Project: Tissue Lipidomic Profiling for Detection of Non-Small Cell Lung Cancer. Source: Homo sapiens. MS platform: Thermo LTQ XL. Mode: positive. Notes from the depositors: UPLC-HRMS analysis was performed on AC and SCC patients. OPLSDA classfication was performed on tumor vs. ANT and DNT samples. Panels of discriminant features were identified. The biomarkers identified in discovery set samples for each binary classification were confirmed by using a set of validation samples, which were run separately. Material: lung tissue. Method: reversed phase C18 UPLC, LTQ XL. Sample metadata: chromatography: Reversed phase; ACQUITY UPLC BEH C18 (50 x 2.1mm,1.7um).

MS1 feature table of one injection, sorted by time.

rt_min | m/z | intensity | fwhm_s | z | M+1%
14.01 | 586.540 | 3.2e5 | 10 | 1 | 25
14.02 | 748.623 | 5.7e6 | 13 | 1 | 47
14.02 | 799.670 | 2.0e6 | 13 | - | -
14.04 | 662.573 | 8.7e6 | 10 | 1 | 46
14.04 | 690.603 | 7.2e5 | 9 | 1 | 35
14.04 | 667.526 | 2.8e5 | 9 | 1 | 31
14.04 | 121.122 | 2.8e5 | 9 | - | -
14.05 | 688.587 | 3.9e5 | 9 | 1 | 34
14.07 | 844.606 | 3.9e5 | 10 | 1 | 33
14.08 | 782.605 | 8.0e5 | 7 | 1 | 31
14.08 | 151.096 | 6.5e5 | 7 | - | -
14.10 | 824.654 | 4.2e6 | 13 | 1 | 52
14.10 | 774.639 | 3.3e6 | 14 | 1 | 46
14.10 | 612.557 | 2.7e6 | 11 | 1 | 38
14.13 | 168.123 | 7.8e5 | 6 | - | -
14.13 | 385.350 | 4.1e5 | 49 | - | -
14.16 | 876.686 | 5.5e6 | 12 | 1 | 58
14.16 | 806.607 | 1.5e6 | 9 | 1 | 44
14.20 | 384.347 | 1.8e6 | 102 | - | -
14.20 | 704.559 | 2.7e5 | 7 | 1 | 37
14.23 | 151.096 | 6.3e5 | 9 | - | -
14.25 | 730.576 | 3.4e6 | 9 | 1 | 42
14.25 | 826.668 | 1.2e6 | 10 | 1 | 39
14.25 | 578.586 | 3.9e5 | 7 | 1 | 30
14.28 | 168.123 | 7.0e5 | 5 | - | -
14.28 | 664.587 | 6.0e5 | 8 | 1 | 32
14.28 | 832.621 | 5.3e5 | 6 | 1 | 41
14.29 | 391.284 | 2.9e5 | 54 | - | -
14.29 | 760.585 | 2.7e5 | 21 | - | -
14.31 | 638.572 | 4.7e6 | 7 | 1 | 43
14.31 | 800.655 | 1.1e6 | 18 | 1 | 42
14.31 | 666.602 | 4.5e5 | 5 | 1 | 32
14.31 | 121.122 | 3.5e5 | 17 | - | -
14.32 | 756.590 | 2.8e5 | 13 | 1 | 32
14.34 | 852.684 | 9.4e5 | 6 | 1 | 40
14.38 | 835.664 | 5.3e5 | 17 | 1 | 37
14.41 | 813.687 | 8.6e7 | 13 | 1 | 53
14.41 | 892.677 | 3.5e5 | 10 | 1 | 49
14.43 | 972.733 | 4.4e5 | 8 | 1 | 58
14.44 | 647.459 | 1.9e6 | 9 | 1 | 38
14.44 | 151.096 | 4.9e5 | 6 | - | -
14.46 | 790.634 | 1.9e6 | 9 | 1 | 38
14.46 | 813.660 | 5.2e5 | 11 | 1 | 54
14.46 | 814.726 | 3.1e5 | 10 | 1 | 30
14.47 | 816.648 | 2.1e6 | 15 | 1 | 36
14.47 | 842.662 | 7.5e5 | 17 | 1 | 42
14.50 | 787.672 | 2.4e7 | 11 | 1 | 51
14.50 | 646.614 | 3.2e6 | 12 | 1 | 45
14.53 | 839.699 | 9.3e5 | 11 | 1 | 41
14.54 | 620.598 | 7.9e5 | 11 | 1 | 30
14.54 | 664.587 | 6.2e5 | 10 | 1 | 34
14.54 | 151.096 | 5.7e5 | 4 | - | -
14.59 | 868.678 | 5.7e5 | 9 | 1 | 42
14.59 | 1265.845 | 3.4e5 | 8 | 1 | 64
14.63 | 151.096 | 5.9e5 | 5 | - | -
14.65 | 902.699 | 4.3e5 | 8 | 1 | 46
14.65 | 800.617 | 3.1e5 | 15 | 1 | 42
14.66 | 810.684 | 1.8e6 | 8 | 1 | 45
14.68 | 774.602 | 6.6e5 | 7 | 1 | 33
14.68 | 824.615 | 3.6e5 | 7 | 1 | 47
14.68 | 734.569 | 3.2e5 | 36 | 1 | 33
14.69 | 872.637 | 6.4e5 | 7 | 1 | 39
14.71 | 832.241 | 2.1e6 | 6 | 1 | 73
14.72 | 690.604 | 1.5e6 | 7 | 1 | 41
14.72 | 784.668 | 8.0e5 | 6 | 1 | 33
14.74 | 816.704 | 3.0e6 | 8 | 1 | 19
14.74 | 876.685 | 1.0e6 | 7 | 1 | 41
14.75 | 846.623 | 2.3e6 | 7 | 1 | 49
14.75 | 151.096 | 6.1e5 | 7 | - | -
14.80 | 827.701 | 2.3e6 | 10 | 1 | 47
14.80 | 789.685 | 1.3e6 | 7 | 1 | 40
14.80 | 168.123 | 7.5e5 | 18 | - | -
14.80 | 808.622 | 2.4e5 | 7 | - | -
14.81 | 648.592 | 2.7e5 | 7 | - | -
14.86 | 878.702 | 9.7e6 | 9 | 1 | 56
14.87 | 801.687 | 1.1e7 | 10 | 1 | 61
14.89 | 634.613 | 6.7e5 | 8 | 1 | 33
14.89 | 121.122 | 4.9e5 | 8 | - | -
14.90 | 828.686 | 1.4e6 | 11 | 1 | 47
14.90 | 904.715 | 6.5e5 | 17 | 1 | 43
14.90 | 776.654 | 4.6e5 | 7 | 1 | 32
14.92 | 852.686 | 3.7e6 | 9 | 1 | 53
14.92 | 834.638 | 1.3e6 | 8 | 1 | 45
14.92 | 614.572 | 9.5e5 | 7 | 1 | 34
14.92 | 121.122 | 5.1e5 | 5 | - | -
14.95 | 640.588 | 2.0e6 | 8 | 1 | 41
14.96 | 854.699 | 1.9e6 | 9 | 1 | 39
14.96 | 808.622 | 5.2e5 | 6 | 1 | 43
14.96 | 666.603 | 3.4e5 | 11 | 1 | 33
14.98 | 632.634 | 1.8e6 | 7 | 1 | 40
14.98 | 168.123 | 7.2e5 | 8 | - | -
14.98 | 758.606 | 3.0e5 | 8 | 1 | 35
15.01 | 102.127 | 3.9e5 | 45 | - | -
15.02 | 606.618 | 8.1e5 | 6 | 1 | 36
15.02 | 151.096 | 6.0e5 | 30 | - | -
15.02 | 429.405 | 4.0e5 | 13 | 1 | 19
15.02 | 798.682 | 3.2e5 | 6 | 1 | 37
15.08 | 844.679 | 7.6e5 | 10 | 1 | 37
15.08 | 870.694 | 4.7e5 | 14 | 1 | 49
15.10 | 648.630 | 1.3e7 | 9 | 1 | 47
15.10 | 693.687 | 8.2e5 | 5 | 1 | 40
15.10 | 670.610 | 5.8e5 | 5 | 1 | 37
15.10 | 630.618 | 3.6e5 | 8 | 1 | 43
15.11 | 841.716 | 1.7e6 | 8 | 1 | 44
15.11 | 121.122 | 5.5e5 | 6 | - | -
15.13 | 974.749 | 3.3e5 | 8 | 1 | 53
15.13 | 894.694 | 2.9e5 | 8 | 1 | 49
15.16 | 622.614 | 2.6e6 | 8 | 1 | 42
15.17 | 815.703 | 3.9e7 | 10 | 1 | 53
15.19 | 837.681 | 6.3e5 | 8 | 1 | 42
15.20 | 906.260 | 1.1e6 | 6 | 1 | 72
15.24 | 168.123 | 7.3e5 | 4 | - | -
15.24 | 121.122 | 6.0e5 | 6 | - | -
15.26 | 906.731 | 3.9e5 | 14 | 1 | 52
15.26 | 802.634 | 2.9e5 | 8 | 1 | 41
15.29 | 151.096 | 6.2e5 | 8 | - | -
15.30 | 812.700 | 1.9e6 | 7 | 1 | 40
15.30 | 874.655 | 1.3e6 | 7 | 1 | 44
15.30 | 102.127 | 4.1e5 | 7 | - | -
15.32 | 650.644 | 3.3e5 | 6 | 1 | 37
15.33 | 168.123 | 7.3e5 | 7 | - | -
15.37 | 121.122 | 6.0e5 | 10 | - | -
15.38 | 102.127 | 4.4e5 | 5 | - | -
15.40 | 830.702 | 8.4e5 | 11 | 1 | 44
15.41 | 856.716 | 5.4e5 | 11 | 1 | 41
15.43 | 636.630 | 1.3e6 | 7 | 1 | 42
15.44 | 880.717 | 1.2e6 | 9 | 1 | 51
15.44 | 829.717 | 9.0e5 | 9 | - | -
15.44 | 168.123 | 7.3e5 | 9 | - | -
15.44 | 121.122 | 6.1e5 | 9 | - | -
15.47 | 642.603 | 4.0e5 | 7 | 1 | 29
15.50 | 846.293 | 4.2e5 | 6 | 1 | 62
15.53 | 812.656 | 5.1e5 | 6 | 1 | 44
15.55 | 634.650 | 1.2e6 | 8 | 1 | 44
15.55 | 121.122 | 6.1e5 | 10 | - | -
15.58 | 980.280 | 9.5e5 | 7 | 1 | 94
15.67 | 650.645 | 5.2e6 | 7 | 1 | 46
15.67 | 1028.790 | 3.9e5 | 7 | 1 | 46
15.67 | 672.626 | 3.9e5 | 7 | 1 | 32
15.67 | 695.702 | 2.7e5 | 6 | 1 | 36
15.70 | 843.732 | 3.5e5 | 8 | 1 | 46
15.72 | 168.123 | 7.3e5 | 10 | - | -
15.72 | 830.664 | 3.7e5 | 6 | 1 | 40
15.80 | 168.123 | 7.4e5 | 17 | - | -
15.84 | 920.313 | 4.8e5 | 8 | 1 | 83
15.87 | 121.122 | 6.7e5 | 25 | - | -
15.87 | 151.096 | 5.9e5 | 8 | - | -
15.87 | 102.127 | 5.2e5 | 7 | - | -
15.89 | 1054.299 | 7.4e5 | 7 | 1 | 100
15.92 | 151.096 | 5.6e5 | 6 | - | -
15.97 | 992.771 | 3.3e5 | 6 | 1 | 55
15.98 | 121.122 | 6.3e5 | 5 | - | -
15.98 | 102.127 | 5.2e5 | 6 | 1 | 6
16.05 | 168.123 | 6.8e5 | 25 | - | -
16.09 | 996.801 | 4.5e5 | 5 | 1 | 60
16.11 | 968.773 | 2.5e6 | 7 | 1 | 69
16.16 | 1128.317 | 4.6e5 | 6 | - | -
16.17 | 908.751 | 2.4e6 | 7 | 1 | 66
16.17 | 121.122 | 6.9e5 | 7 | - | -
16.17 | 1129.318 | 5.4e5 | 6 | 1 | 105
16.17 | 885.673 | 3.5e5 | 6 | 1 | 54
16.19 | 880.721 | 9.9e6 | 8 | 1 | 66
16.25 | 944.772 | 2.2e6 | 8 | 1 | 66
16.25 | 1491.008 | 7.7e5 | 5 | 1 | 93
16.26 | 151.096 | 5.5e5 | 11 | - | -
16.28 | 163.004 | 6.0e5 | 4 | - | -
16.28 | 918.755 | 5.5e5 | 7 | 1 | 54
16.28 | 1440.992 | 3.7e5 | 8 | 1 | 83
16.29 | 970.786 | 1.1e6 | 9 | 1 | 66
16.31 | 1467.011 | 9.5e6 | 8 | 1 | 89
16.31 | 163.115 | 5.4e5 | 8 | - | -
16.31 | 163.227 | 2.5e5 | 7 | - | -
16.32 | 121.122 | 8.2e5 | 18 | - | -
16.32 | 868.739 | 4.8e5 | 9 | 1 | 51
16.35 | 996.802 | 1.2e6 | 6 | 1 | 61
16.37 | 894.756 | 1.5e6 | 16 | 1 | 58
16.37 | 1493.022 | 1.0e6 | 11 | 1 | 80
16.37 | 766.692 | 5.6e5 | 13 | 1 | 38
16.41 | 1203.335 | 5.3e5 | 6 | 1 | 91
16.41 | 1202.335 | 4.1e5 | 6 | - | -
16.44 | 844.740 | 1.0e6 | 17 | 1 | 52
16.44 | 102.127 | 5.0e5 | 7 | - | -
16.46 | 792.708 | 8.1e5 | 16 | 1 | 46
16.50 | 870.757 | 2.9e6 | 15 | 1 | 59
16.50 | 972.802 | 1.2e6 | 10 | 1 | 61
16.50 | 818.724 | 7.6e5 | 14 | 1 | 45
16.52 | 102.310 | 4.1e5 | 7 | - | -
16.53 | 920.772 | 7.0e6 | 7 | 1 | 68
16.53 | 946.787 | 3.9e6 | 8 | 1 | 64
16.53 | 102.421 | 2.7e5 | 7 | - | -
16.53 | 163.339 | 2.6e5 | 7 | - | -
16.55 | 1469.024 | 5.5e6 | 9 | 1 | 82
16.55 | 163.228 | 3.3e5 | 9 | - | -
16.55 | 998.816 | 3.2e5 | 10 | 1 | 67
16.56 | 1495.040 | 2.4e6 | 8 | 1 | 81
16.56 | 780.708 | 6.4e5 | 12 | 1 | 41
16.59 | 102.127 | 4.3e5 | 4 | - | -
16.59 | 1024.831 | 2.4e5 | 8 | 1 | 79
16.61 | 714.618 | 3.1e5 | 6 | 1 | 45
16.61 | 858.755 | 2.4e5 | 16 | 1 | 53
